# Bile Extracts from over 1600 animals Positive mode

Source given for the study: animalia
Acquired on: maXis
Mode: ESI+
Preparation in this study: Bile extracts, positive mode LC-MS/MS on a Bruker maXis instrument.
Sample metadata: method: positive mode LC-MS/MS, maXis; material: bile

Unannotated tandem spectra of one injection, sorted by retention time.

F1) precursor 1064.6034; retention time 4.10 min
337.2514,"16"
338.2552,"4"
397.3071,"3"
399.3250,"2"
401.3040,"2"
415.3196,"4"
417.3340,"4"
433.3286,"2"
462.2658,"100"
463.2692,"30"
464.2679,"8"
480.2766,"68"
481.2805,"20"
482.2794,"5"
495.2784,"2"
497.2922,"7"
498.2869,"43"
499.2894,"13"
500.2876,"5"
513.2856,"3"
516.2971,"18"
517.2982,"5"
520.2701,"3"
538.2776,"2"

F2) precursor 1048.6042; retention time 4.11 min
337.2519,"3"
383.2928,"3"
401.3030,"6"
415.3164,"4"
433.3314,"3"
462.2658,"47"
463.2696,"15"
464.2766,"12"
465.2796,"3"
480.2761,"74"
481.2813,"22"
482.2832,"11"
483.2898,"3"
494.2936,"3"
495.2803,"3"
497.2920,"9"
498.2867,"100"
499.2908,"30"
500.2897,"10"
513.2888,"4"
516.2963,"31"
517.3022,"10"
518.3008,"3"
520.2673,"3"
530.3140,"2"
538.2784,"3"
966.6412,"3"
967.6225,"2"

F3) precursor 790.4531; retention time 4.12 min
126.0201,"6"
337.2337,"5"
339.2730,"8"
397.3173,"11"
399.3245,"8"
415.3137,"9"
417.3356,"10"
433.3309,"6"
447.3506,"5"
449.3352,"6"
462.2648,"48"
463.2665,"16"
464.1564,"5"
464.2807,"100"
465.2865,"30"
466.2686,"6"
480.2781,"16"
481.2912,"6"
482.2970,"14"
483.3095,"5"
488.2701,"9"
494.2870,"8"
497.2904,"8"
498.2922,"11"
499.2859,"5"
513.2755,"7"
522.2563,"5"
522.2911,"7"

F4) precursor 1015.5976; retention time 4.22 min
208.0647,"2"
319.2375,"3"
337.2499,"15"
338.2549,"4"
339.2588,"2"
462.2652,"100"
463.2683,"28"
464.2813,"81"
465.2849,"24"
466.2807,"7"
480.2758,"45"
481.2780,"12"
482.2896,"13"
483.2844,"4"
486.2671,"5"
487.2699,"2"
498.2872,"23"
499.2896,"7"
500.2957,"4"
504.2730,"5"
505.2790,"3"
516.2970,"8"
522.2825,"16"
523.2878,"8"
524.2938,"3"
965.5115,"3"

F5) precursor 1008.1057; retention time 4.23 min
462.2654,"18"
463.2687,"7"
464.2809,"100"
465.2841,"35"
466.2861,"16"
467.2880,"7"
468.2890,"3"
480.2755,"20"
481.2843,"6"
482.2920,"39"
483.2932,"14"
484.2929,"6"
486.2636,"2"
498.2871,"19"
499.2898,"7"
500.3010,"18"
501.3087,"5"
502.3051,"2"
504.2715,"5"
516.2974,"12"
517.2994,"3"
522.2843,"40"
523.2854,"12"
524.2876,"4"
999.5963,"10"
1000.6057,"6"
1001.6084,"2"

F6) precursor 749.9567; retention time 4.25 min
208.0646,"2"
339.2670,"4"
464.2814,"100"
465.2852,"32"
466.2814,"9"
482.2931,"12"
483.2972,"4"
500.3008,"2"

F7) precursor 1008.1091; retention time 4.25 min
462.2636,"14"
463.2716,"5"
464.2812,"100"
465.2853,"30"
466.2816,"18"
467.2843,"8"
468.2806,"3"
480.2752,"15"
481.2802,"5"
482.2929,"48"
483.2963,"15"
484.2958,"5"
485.2972,"2"
486.2660,"2"
498.2876,"18"
499.2922,"4"
500.3037,"19"
501.3091,"7"
502.3061,"2"
504.2761,"4"
516.2988,"11"
517.3038,"4"
522.2852,"47"
523.2896,"13"
524.2831,"4"
999.6014,"9"
1000.6063,"6"
1001.6017,"2"

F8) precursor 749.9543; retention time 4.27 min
201.1638,"3"
339.2649,"4"
464.2808,"100"
465.2844,"31"
466.2837,"9"
482.2924,"12"
483.2976,"4"
500.3022,"2"

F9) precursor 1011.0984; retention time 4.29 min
337.2554,"2"
462.2660,"22"
463.2685,"6"
464.2821,"100"
465.2842,"29"
466.2792,"8"
480.2779,"22"
481.2792,"5"
482.2912,"41"
483.2994,"13"
484.2925,"4"
486.2688,"3"
498.2877,"21"
499.2917,"6"
500.3007,"17"
501.3073,"6"
502.3025,"3"
504.2737,"6"
516.3007,"12"
517.3046,"3"
522.2845,"60"
523.2881,"17"
524.2872,"5"
999.6041,"9"
1000.6116,"6"
1001.6035,"4"

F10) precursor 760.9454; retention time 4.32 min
201.1616,"2"
208.0602,"2"
337.2550,"3"
339.2676,"3"
462.2665,"13"
463.2682,"4"
464.2811,"100"
465.2848,"31"
466.2819,"11"
467.2860,"2"
480.2751,"6"
481.2801,"2"
482.2892,"12"
483.2966,"5"
486.2629,"18"
487.2675,"6"
498.2875,"3"
500.3091,"3"
504.2750,"22"
505.2794,"7"
522.2873,"49"
523.2875,"15"
524.2790,"5"

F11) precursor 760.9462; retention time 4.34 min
337.2487,"3"
339.2673,"4"
462.2673,"15"
463.2740,"6"
464.1601,"2"
464.2805,"100"
465.2841,"33"
466.2812,"9"
480.2727,"5"
482.2914,"11"
483.2932,"5"
484.2930,"2"
486.2650,"22"
487.2673,"6"
488.2708,"2"
498.2862,"3"
500.3061,"5"
501.3012,"2"
504.2751,"23"
505.2762,"7"
522.2839,"52"
523.2891,"16"
524.2853,"5"

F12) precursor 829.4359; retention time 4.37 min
126.0204,"4"
130.0482,"34"
131.0498,"3"
201.1645,"2"
208.0608,"4"
215.1763,"4"
302.1387,"3"
312.1236,"2"
321.2560,"3"
339.2682,"10"
340.2663,"3"
354.1669,"3"
464.2812,"100"
465.2844,"33"
466.2793,"7"
482.2975,"5"
500.3043,"3"
